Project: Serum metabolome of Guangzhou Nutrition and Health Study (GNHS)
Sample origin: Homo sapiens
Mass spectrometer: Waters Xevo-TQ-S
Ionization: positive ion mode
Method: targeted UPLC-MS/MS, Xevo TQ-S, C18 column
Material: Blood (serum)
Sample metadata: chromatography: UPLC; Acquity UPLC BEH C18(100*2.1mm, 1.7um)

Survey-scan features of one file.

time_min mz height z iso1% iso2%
5.08 446.200 4.1e3 - - -
5.09 384.200 5.9e3 - - -
5.11 546.200 2.8e5 - - -
5.17 131.900 1.2e4 - - -
5.19 381.200 1.8e6 - - -
5.21 417.100 5.1e3 - - -
5.28 560.200 5.9e4 - - -
5.29 384.200 1.1e7 - - -
5.35 131.900 1.4e4 - - -
5.37 446.200 1.0e4 - - -
5.42 343.100 1.0e4 - - -
5.52 287.800 1.1e4 - - -
5.52 560.200 3.4e4 - - -
5.55 384.200 2.1e5 - - -
5.61 446.200 7.3e4 - - -
5.63 131.900 9.8e3 - - -
5.65 315.100 1.6e6 - - -
5.68 405.100 6.5e5 - - -
5.69 384.200 8.4e4 - - -
5.73 131.900 8.1e3 - - -
5.80 287.800 3.6e4 - - -
5.83 381.200 5.7e3 - - -
5.91 384.200 1.0e4 - - -
5.95 315.100 4.2e3 - - -
